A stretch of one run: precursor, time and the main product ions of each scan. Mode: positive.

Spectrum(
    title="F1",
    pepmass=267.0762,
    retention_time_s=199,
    mz=np.array([265.1108, 204.0869, 119.0355, 249.0662, 123.1067, 110.0557, 130.0583, 108.0450, 136.0569, 91.0502, 143.0662, 122.0607, 131.0584, 100.1039, 106.0614, 124.0664, 114.9566, 109.0556, 120.0026, 159.0532, 254.8724]),
    abundance=np.array([100, 31, 28, 28, 28, 25, 25, 25, 25, 24, 24, 22, 22, 20, 16, 15, 12, 11, 7, 5, 5])
)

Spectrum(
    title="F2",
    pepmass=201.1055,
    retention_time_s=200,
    mz=np.array([130.0637, 103.0504, 115.0524, 131.0711, 100.0730, 117.0540, 104.0454, 142.0742, 107.0517, 129.0495, 159.0862, 156.0862, 118.0705, 201.1044, 143.0657, 132.0721, 157.0855, 102.0497, 119.0551, 158.0835, 96.0333, 128.0784, 109.0478, 133.0482, 121.0741]),
    abundance=np.array([100, 32, 20, 10, 10, 9, 9, 9, 9, 8, 7, 6, 5, 5, 5, 5, 5, 4, 4, 4, 4, 4, 3, 3, 3])
)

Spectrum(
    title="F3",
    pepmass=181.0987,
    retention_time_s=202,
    mz=np.array([107.0558, 121.0605, 104.0478, 105.0426, 97.9606, 109.0687, 111.0866, 123.0653, 91.0315, 94.0572, 108.0531, 112.0851, 110.9960, 122.0559, 106.0673, 110.0358, 131.0564, 101.0215, 113.9622, 118.0607, 106.9472, 153.0947, 136.9819, 92.9593]),
    abundance=np.array([100, 82, 68, 67, 66, 50, 50, 46, 43, 43, 42, 42, 42, 42, 41, 39, 39, 36, 35, 32, 21, 18, 8, 7])
)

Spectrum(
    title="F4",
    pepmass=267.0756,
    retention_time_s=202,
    mz=np.array([122.0668, 130.0683, 136.0574, 124.0775, 135.1050, 158.0452, 265.0771, 174.0512, 105.0633, 115.0346, 264.8737, 231.8388]),
    abundance=np.array([100, 74, 51, 46, 39, 35, 35, 30, 21, 21, 10, 8])
)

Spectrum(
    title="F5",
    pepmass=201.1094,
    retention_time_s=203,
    mz=np.array([130.0635, 103.0511, 115.0523, 116.0611, 131.0682, 117.0545, 143.0687, 142.0587, 96.0407, 107.0438, 102.0515, 91.0483, 159.0802, 104.0526, 120.0672, 122.0842, 153.1051, 156.0661, 127.0773, 137.0681, 147.1272, 100.0626]),
    abundance=np.array([100, 38, 23, 11, 10, 8, 8, 7, 7, 6, 6, 5, 5, 5, 4, 4, 4, 3, 3, 3, 3, 3])
)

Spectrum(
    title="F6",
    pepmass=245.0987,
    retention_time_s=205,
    mz=np.array([125.0708, 181.0991, 98.0533, 126.0729, 130.0633, 106.0594, 153.0838, 114.0582, 110.0871, 156.0833, 94.0592, 97.0544]),
    abundance=np.array([100, 28, 18, 17, 12, 6, 6, 5, 5, 4, 4, 3])
)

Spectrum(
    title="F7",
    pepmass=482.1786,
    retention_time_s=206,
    mz=np.array([267.0924, 124.0529, 334.9801, 410.0214, 97.0806, 282.1729, 122.0698, 278.1397, 136.0505, 421.0568, 343.1086, 480.0640, 159.0712, 403.0707, 431.0860, 266.0826, 272.0840, 480.2397, 261.0859, 269.0580, 264.0820, 329.1704, 137.0754, 238.0971, 333.0943, 96.0350, 273.0975, 302.9970, 335.9742, 149.0366, 393.0992, 266.9673, 479.0872, 430.9888, 276.8020, 241.9507]),
    abundance=np.array([100, 48, 37, 29, 28, 28, 26, 25, 25, 25, 24, 24, 23, 22, 22, 21, 20, 20, 20, 20, 19, 19, 17, 17, 17, 16, 16, 16, 16, 14, 14, 14, 14, 13, 10, 9])
)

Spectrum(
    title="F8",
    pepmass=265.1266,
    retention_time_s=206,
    mz=np.array([263.0953, 99.0445, 107.0457, 124.0838, 139.0993, 123.0927, 152.0193, 102.1234, 108.0512, 122.0182, 164.0827, 122.0655, 105.0429, 133.0542, 261.8405, 126.0667, 262.7919, 262.9616, 111.0331, 263.3120]),
    abundance=np.array([100, 17, 13, 13, 12, 10, 10, 9, 9, 9, 8, 8, 7, 7, 6, 6, 5, 5, 3, 3])
)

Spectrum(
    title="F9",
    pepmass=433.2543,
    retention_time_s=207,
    mz=np.array([100.1056, 154.0909, 125.0680, 299.0303, 262.1797, 387.0709, 126.0868, 133.0502, 267.0754, 333.1787, 263.1639, 362.0872, 274.1411, 106.0610, 154.0217, 314.1001, 110.0611, 157.0648, 229.0577, 280.0133, 276.0243, 298.1688, 301.0337, 413.2296, 317.0227, 385.1118, 264.1361, 351.0030, 112.9557, 396.0793, 349.0639, 120.8388, 113.0360, 299.9525, 431.3089, 124.1369]),
    abundance=np.array([100, 80, 62, 53, 46, 41, 39, 39, 38, 37, 33, 32, 31, 30, 29, 28, 27, 27, 27, 27, 25, 25, 25, 24, 23, 23, 21, 21, 19, 19, 19, 17, 15, 15, 14, 12])
)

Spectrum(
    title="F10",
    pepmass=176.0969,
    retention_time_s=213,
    mz=np.array([104.0502, 130.0610, 103.0536, 91.0218, 131.0637, 132.0744, 145.0768, 159.0684, 92.0409, 118.0659, 158.0604, 142.0697, 121.0146]),
    abundance=np.array([100, 91, 54, 53, 53, 36, 28, 28, 25, 25, 24, 21, 4])
)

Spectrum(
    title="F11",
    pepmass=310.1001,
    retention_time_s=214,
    mz=np.array([293.1621, 123.0809, 292.0664, 108.0423, 294.1524, 95.0530, 127.0363, 136.0712, 122.0681, 112.0344, 127.0869, 132.0787, 218.0393, 124.0128, 128.0644, 265.0798, 107.0342, 117.0601, 113.0343, 93.0659, 110.0952, 269.0083, 294.0291, 268.0066, 291.8976, 188.9555, 274.0850, 279.1697, 293.0355, 292.2314, 293.7051]),
    abundance=np.array([100, 40, 39, 29, 29, 23, 23, 22, 21, 20, 19, 19, 18, 17, 17, 17, 16, 16, 16, 15, 14, 13, 12, 11, 10, 9, 9, 9, 6, 5, 5])
)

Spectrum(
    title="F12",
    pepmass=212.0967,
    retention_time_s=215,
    mz=np.array([152.0676, 124.0711, 134.0566, 94.0616, 123.0685, 106.0630, 107.0656, 122.0568, 98.0596, 125.0796, 92.0542, 135.0600, 99.0842, 96.0409, 207.0935, 120.0712, 136.0767, 117.0419, 116.0577, 104.0381, 109.0515, 153.0749, 110.0805, 132.0636, 126.0596, 150.0836, 113.0493, 115.0486, 125.1435, 137.0416, 127.0501, 94.0075, 108.1042, 95.9200]),
    abundance=np.array([100, 86, 80, 63, 57, 45, 32, 22, 21, 20, 17, 16, 15, 14, 14, 14, 14, 13, 13, 13, 13, 12, 12, 12, 11, 11, 10, 10, 10, 10, 9, 8, 7, 5])
)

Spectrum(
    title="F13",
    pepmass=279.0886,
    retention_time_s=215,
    mz=np.array([279.0913, 107.0479, 163.0513, 115.0217, 262.0900, 153.0704, 97.0720, 123.0808, 110.0665, 122.0796, 99.0220, 119.0629, 108.0387, 112.0171, 95.0559, 261.1013, 260.1411, 206.8745, 277.1706, 96.0633, 113.0269]),
    abundance=np.array([100, 28, 15, 14, 13, 13, 11, 11, 11, 10, 10, 10, 10, 10, 10, 9, 8, 7, 5, 4, 4])
)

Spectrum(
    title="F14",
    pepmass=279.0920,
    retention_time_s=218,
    mz=np.array([279.0881, 107.0472, 113.0265, 123.0748, 261.0888, 112.0226, 108.0783, 109.0961, 100.0195, 96.0621, 115.0904, 130.0694, 277.1427, 133.0901, 142.0726, 263.1128, 114.0326, 128.0148, 91.0469, 96.0048, 116.0364, 143.0680, 195.0911, 127.0268, 94.0340, 148.9646, 137.0587]),
    abundance=np.array([100, 26, 17, 17, 11, 8, 7, 7, 7, 6, 6, 6, 6, 5, 5, 5, 5, 5, 5, 5, 4, 4, 4, 3, 2, 2, 1])
)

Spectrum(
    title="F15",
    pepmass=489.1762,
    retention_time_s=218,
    mz=np.array([125.0679, 181.0969, 245.0936, 130.0604, 153.1015, 246.0965, 182.0969, 126.0724, 267.0761, 114.0541]),
    abundance=np.array([100, 50, 22, 11, 11, 8, 5, 5, 5, 4])
)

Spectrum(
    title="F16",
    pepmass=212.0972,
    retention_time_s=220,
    mz=np.array([152.0708, 124.0743, 134.0592, 106.0654, 98.0590, 123.0645, 96.0747, 94.0614, 153.0706, 127.0778, 107.0790, 114.0614, 105.0466, 110.0544, 91.0490, 125.0741, 126.0533, 122.0607, 104.0403, 121.0660, 108.0664, 95.0624, 99.0543, 151.0382, 109.0507, 154.0716, 138.0755, 86.0593, 168.0884, 195.0778, 100.9607, 194.0844, 130.0892, 115.0531, 120.0452, 136.1182]),
    abundance=np.array([100, 93, 71, 59, 42, 38, 32, 31, 20, 13, 12, 11, 10, 10, 9, 9, 8, 8, 7, 7, 7, 7, 6, 6, 6, 6, 5, 5, 5, 5, 5, 5, 4, 4, 4, 4])
)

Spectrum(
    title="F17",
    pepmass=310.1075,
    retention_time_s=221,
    mz=np.array([293.1535, 136.0626, 123.0786, 292.0810, 124.0650, 107.0556, 109.0563, 243.0360, 291.0898, 274.1526, 130.0714, 94.0614, 118.0546, 308.1488, 97.0230, 115.0342, 125.1093, 119.0408, 269.0207, 146.0658, 287.0388, 264.0581, 288.1839, 111.0894, 137.0611, 266.1916, 294.1014, 291.9547, 292.9133, 293.8865, 268.0783, 293.7997]),
    abundance=np.array([100, 67, 45, 28, 25, 16, 15, 15, 15, 14, 13, 12, 12, 12, 12, 11, 11, 11, 10, 10, 10, 9, 9, 9, 9, 8, 7, 5, 5, 5, 4, 4])
)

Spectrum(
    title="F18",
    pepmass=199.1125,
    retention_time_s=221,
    mz=np.array([135.0908, 108.0671, 121.0790, 109.0729, 107.0543, 133.0694, 118.0517, 93.0467, 96.0391, 119.0590, 110.0675, 122.0635, 128.0756, 130.0531, 146.9827, 106.0621, 125.0698, 111.0878, 131.0671, 94.0645, 163.0872, 137.0800, 153.0940, 123.0655, 140.0766, 151.0757, 131.9698, 107.9970, 121.9650]),
    abundance=np.array([100, 86, 80, 63, 58, 52, 27, 26, 25, 25, 17, 16, 15, 15, 14, 13, 13, 13, 12, 12, 11, 11, 11, 10, 9, 6, 6, 5, 4])
)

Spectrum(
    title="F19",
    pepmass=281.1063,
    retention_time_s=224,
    mz=np.array([281.1047, 123.0784, 279.0864, 124.0880, 107.0439, 166.0775, 95.0558, 264.1090, 97.0710, 122.1177, 93.9899, 263.1925, 108.0498, 142.0604, 120.0438, 262.9985, 106.0383, 132.0843, 110.0607, 275.0288, 265.2381, 109.9917, 109.1330, 122.0658]),
    abundance=np.array([100, 38, 13, 12, 9, 4, 4, 4, 4, 3, 3, 3, 3, 2, 2, 2, 2, 2, 2, 2, 2, 2, 1, 1])
)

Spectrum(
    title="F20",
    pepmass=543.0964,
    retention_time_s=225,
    mz=np.array([302.1034, 543.1022, 300.1255, 303.1452, 301.1220, 317.0233, 297.1053, 358.0439, 299.0056, 298.0985, 123.0721, 340.0341, 506.0891, 334.9913, 479.0967, 283.1091, 296.1510, 299.1060, 495.1031, 107.0490, 267.0751, 318.0258, 136.0575, 368.0605, 152.0727, 280.0433, 98.0572, 278.0668, 412.0840, 338.0335, 138.0843, 134.0479, 295.0454, 319.0224, 237.0723, 508.0605]),
    abundance=np.array([100, 96, 43, 42, 38, 31, 30, 29, 26, 25, 23, 20, 15, 13, 13, 12, 12, 12, 12, 12, 12, 12, 11, 11, 10, 10, 9, 9, 9, 9, 9, 8, 8, 8, 8, 8])
)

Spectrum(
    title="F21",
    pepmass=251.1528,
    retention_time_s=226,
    mz=np.array([122.0697, 123.0766, 124.0847, 251.1518, 110.0714, 102.0897, 223.1560, 112.0745, 107.0572, 96.0523, 137.0786, 125.0859]),
    abundance=np.array([100, 77, 47, 29, 20, 17, 7, 5, 4, 4, 4, 3])
)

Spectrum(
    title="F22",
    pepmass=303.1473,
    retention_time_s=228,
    mz=np.array([130.0638, 158.0592, 143.0742, 135.0524, 301.1794, 285.1506, 110.0640, 103.0602, 273.1335, 97.0644, 139.0970, 113.0298, 270.0663, 95.0540, 109.0569, 258.0821, 301.2612, 101.0229, 123.1152, 126.0358, 272.1150, 261.1546, 260.1097, 122.0653, 96.0383, 269.1532, 121.9797, 242.9503, 159.0642]),
    abundance=np.array([100, 68, 23, 22, 20, 16, 14, 14, 14, 13, 13, 12, 12, 11, 11, 11, 11, 10, 10, 9, 9, 9, 6, 6, 5, 5, 5, 5, 4])
)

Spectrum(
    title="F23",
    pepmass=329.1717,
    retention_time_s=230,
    mz=np.array([329.1706, 109.0738, 123.0858, 312.1545, 327.1664, 283.1616, 315.0550, 125.0683, 282.1447, 137.0995, 120.0395, 101.1021, 124.0765, 111.1189, 294.0791, 130.0586, 265.0393, 95.0773, 156.0657, 319.0464, 309.0888, 110.0585, 258.1574, 266.0998, 108.0342, 281.0096, 303.0540, 310.1752, 100.1395, 113.0658, 155.0834, 284.1698, 302.0930, 273.0539, 283.0324, 266.8411]),
    abundance=np.array([100, 25, 9, 8, 7, 6, 6, 5, 5, 5, 4, 4, 4, 4, 4, 4, 4, 3, 3, 3, 3, 3, 3, 3, 3, 3, 3, 3, 3, 3, 3, 3, 3, 2, 2, 2])
)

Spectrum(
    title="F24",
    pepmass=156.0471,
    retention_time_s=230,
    mz=np.array([109.0713, 108.0503, 138.0804, 130.0601, 103.0457, 104.0198]),
    abundance=np.array([100, 67, 47, 32, 31, 17])
)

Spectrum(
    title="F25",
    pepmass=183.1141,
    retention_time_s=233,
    mz=np.array([102.0869, 100.0694, 120.0767, 125.0725, 91.0431, 121.0647, 99.1012, 123.0878, 164.0545, 113.9609, 103.0528, 136.0870, 135.0493, 108.9431, 108.0443]),
    abundance=np.array([100, 29, 21, 13, 13, 11, 11, 11, 10, 9, 8, 7, 7, 6, 4])
)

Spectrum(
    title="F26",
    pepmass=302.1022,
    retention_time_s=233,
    mz=np.array([130.0677, 131.0590, 158.0564, 103.0834, 124.0719, 284.0948, 283.1217, 300.1590, 105.0366, 132.0835, 117.0532, 121.0285, 174.0695, 91.0421, 123.0725, 143.0450, 159.0578, 286.1064, 282.1114, 119.0321, 287.0617, 121.0915, 112.0146, 271.1123, 108.0270, 145.0681, 259.0752, 281.1327, 122.0926, 135.1071, 159.1136, 102.0922, 168.0924, 142.0852, 259.1305, 122.0367]),
    abundance=np.array([100, 51, 49, 21, 21, 19, 15, 14, 12, 11, 11, 11, 11, 11, 10, 10, 10, 10, 10, 9, 9, 9, 8, 8, 8, 8, 8, 8, 8, 8, 8, 8, 8, 7, 7, 7])
)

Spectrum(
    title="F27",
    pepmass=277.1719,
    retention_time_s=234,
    mz=np.array([130.0656, 107.0510, 135.0930, 260.1561, 261.1652, 143.0661, 275.1003, 131.0658, 110.0716, 186.1225, 258.1039, 124.0795, 145.0891, 123.0978, 98.0500, 99.0304, 99.0868, 121.0214, 218.0045, 140.0311, 100.0687, 139.0838, 103.0490, 259.1457, 152.9703, 181.0609, 125.0805, 156.0774, 158.0815, 126.0718, 116.0511, 122.0625, 261.0433, 127.0383, 260.9348, 260.0262]),
    abundance=np.array([100, 85, 61, 51, 46, 41, 41, 39, 36, 36, 36, 34, 34, 33, 31, 31, 30, 30, 29, 29, 26, 26, 25, 24, 24, 23, 22, 22, 21, 21, 19, 16, 14, 14, 8, 6])
)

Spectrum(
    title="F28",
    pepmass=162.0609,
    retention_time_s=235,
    mz=np.array([120.0567, 105.0716, 162.0622, 130.0613, 103.0480, 108.0385, 115.0694, 93.0380, 117.0574, 134.0598, 116.0514, 106.0595, 119.0596, 102.0451, 104.0475, 111.0473, 144.0515, 89.0323, 133.0914, 101.0732, 114.0923, 145.0733, 132.0772, 100.0752, 131.0840, 91.0447, 95.0471]),
    abundance=np.array([100, 97, 47, 42, 32, 31, 29, 28, 28, 25, 23, 21, 19, 17, 17, 17, 16, 15, 15, 14, 14, 12, 11, 11, 10, 8, 3])
)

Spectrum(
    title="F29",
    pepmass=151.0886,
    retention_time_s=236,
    mz=np.array([107.0502, 124.0238, 123.0990, 93.0384, 119.9886]),
    abundance=np.array([100, 39, 29, 15, 12])
)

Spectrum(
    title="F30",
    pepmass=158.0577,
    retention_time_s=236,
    mz=np.array([130.0639, 103.0536, 102.0465, 115.0551, 158.0595, 129.0531, 131.0655, 117.0524, 128.0496, 116.0662, 119.0421, 97.9928, 89.0363, 100.0703, 114.1068, 142.0315]),
    abundance=np.array([100, 59, 21, 17, 13, 10, 10, 9, 7, 4, 4, 3, 3, 3, 3, 3])
)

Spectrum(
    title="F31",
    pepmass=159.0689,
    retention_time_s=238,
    mz=np.array([130.0632, 103.0505, 102.0438, 159.0698, 131.0698, 104.0569, 129.0516, 115.0546, 128.0568]),
    abundance=np.array([100, 52, 19, 11, 9, 5, 5, 4, 3])
)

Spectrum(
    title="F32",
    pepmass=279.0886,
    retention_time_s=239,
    mz=np.array([122.0712, 123.0758, 111.0993, 277.1386, 124.0839, 181.0465, 259.1519, 263.1496, 132.0500, 121.0642, 136.0680, 95.0493, 142.0538, 100.0670, 126.0478, 156.0966, 87.0307, 149.0628, 118.0633, 142.1302, 112.0175, 122.9749, 103.9724, 131.0524]),
    abundance=np.array([100, 68, 22, 22, 21, 20, 16, 13, 13, 13, 12, 11, 11, 11, 11, 10, 9, 9, 9, 8, 8, 8, 6, 3])
)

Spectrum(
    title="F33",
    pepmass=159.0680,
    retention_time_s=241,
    mz=np.array([130.0636, 103.0511, 102.0439, 131.0666, 159.0668, 128.0458, 129.0523, 104.0552]),
    abundance=np.array([100, 33, 16, 14, 13, 6, 5, 4])
)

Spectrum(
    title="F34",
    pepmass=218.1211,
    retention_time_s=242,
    mz=np.array([130.0645, 103.0511, 131.0658, 110.0621, 129.0511, 158.0565, 104.0532, 115.0508, 128.0496, 116.0436]),
    abundance=np.array([100, 20, 13, 6, 6, 6, 5, 5, 5, 3])
)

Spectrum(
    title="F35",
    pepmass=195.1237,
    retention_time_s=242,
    mz=np.array([100.0707, 104.0419, 162.0392, 118.0646, 94.0624, 98.0531, 120.0713, 119.0515, 102.0470, 121.0620, 135.0440, 96.0370, 105.0662, 110.0356, 92.0401, 134.0879, 122.0706, 174.1100, 107.0908, 108.0378, 132.0408, 189.1732, 183.1806, 136.0373, 99.0860, 91.0483, 117.9513, 178.1371, 118.1370, 109.0587, 164.0498]),
    abundance=np.array([100, 81, 75, 52, 46, 44, 40, 39, 38, 38, 38, 37, 35, 34, 32, 32, 31, 31, 30, 29, 24, 23, 21, 20, 15, 15, 11, 11, 8, 7, 6])
)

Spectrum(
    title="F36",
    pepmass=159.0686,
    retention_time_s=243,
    mz=np.array([130.0640, 103.0514, 102.0441, 131.0671, 159.0669, 129.0515, 128.0471, 104.0554]),
    abundance=np.array([100, 38, 17, 12, 8, 7, 6, 4])
)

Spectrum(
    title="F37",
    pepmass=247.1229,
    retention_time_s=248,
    mz=np.array([130.0633, 127.0854, 99.0861, 183.1222, 101.0646, 131.0667, 155.1219, 110.0495, 96.0429, 100.0904, 158.1051, 103.0486, 184.1480, 91.0480, 118.0557, 181.0893, 122.0851, 120.0836, 133.0270, 137.0693, 102.0651, 126.0708, 161.0078, 207.2545, 104.0600, 140.0992, 157.1161, 125.1224, 94.0687, 106.0248, 79.0446, 159.0825, 111.0985, 109.0519]),
    abundance=np.array([100, 60, 33, 28, 24, 19, 14, 12, 11, 10, 9, 7, 6, 6, 6, 5, 5, 5, 5, 5, 5, 5, 4, 4, 4, 4, 4, 4, 4, 4, 3, 3, 3, 3])
)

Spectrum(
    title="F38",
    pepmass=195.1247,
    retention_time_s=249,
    mz=np.array([94.0610, 108.0827, 110.0745, 133.0770, 132.0791, 71.9427, 135.0629, 117.0818, 109.0429, 146.0591, 120.0753, 169.1449, 175.0310, 107.0741, 136.0724, 95.0642, 126.0451, 92.8937, 93.0473, 98.0564, 114.0733, 111.0449, 106.0630, 115.0756, 122.8422, 129.0501, 103.0524, 104.0031, 123.1446, 132.9518, 109.9950]),
    abundance=np.array([100, 50, 47, 47, 42, 39, 36, 35, 34, 34, 33, 33, 32, 31, 30, 28, 28, 27, 27, 26, 24, 19, 15, 12, 12, 12, 12, 11, 9, 7, 5])
)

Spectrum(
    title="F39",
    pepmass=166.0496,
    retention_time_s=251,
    mz=np.array([105.0673, 106.0462, 126.1061, 130.0748, 120.0622, 103.0495, 94.0542, 104.0371, 108.0383, 148.0178, 92.0314, 119.0664, 98.0532, 138.0883]),
    abundance=np.array([100, 42, 27, 26, 25, 18, 16, 16, 16, 16, 15, 15, 11, 5])
)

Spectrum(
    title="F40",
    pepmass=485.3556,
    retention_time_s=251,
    mz=np.array([485.3545, 317.1306, 118.0604, 102.0872, 272.1207, 321.1421, 106.0616, 117.0483, 386.2479, 284.1222, 325.0342, 468.1555, 302.1980, 328.0498, 346.0764, 124.0795, 108.0762, 283.1179, 285.1334, 330.0433, 380.1481, 453.1626, 483.2210, 260.1241, 267.1089, 425.9772, 275.1149, 276.1317, 318.1506, 365.1414, 381.0588, 322.1493, 392.1482, 407.1328, 455.0929, 483.3442]),
    abundance=np.array([100, 52, 15, 11, 10, 9, 9, 9, 8, 7, 7, 7, 7, 7, 7, 6, 6, 6, 6, 6, 6, 6, 6, 6, 6, 6, 5, 5, 5, 5, 5, 5, 5, 5, 5, 4])
)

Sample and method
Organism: Bacteria (unidentified marine isolate)
Acquired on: micrOTOF-Q II
Preparation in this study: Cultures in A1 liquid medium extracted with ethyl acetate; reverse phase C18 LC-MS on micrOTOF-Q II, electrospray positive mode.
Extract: ethyl acetate
Insecticidal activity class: C
Method: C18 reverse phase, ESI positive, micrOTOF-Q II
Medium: A1 liquid medium
Material: bacterial culture extract
Study: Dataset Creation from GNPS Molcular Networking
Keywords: Marine, Bacteria
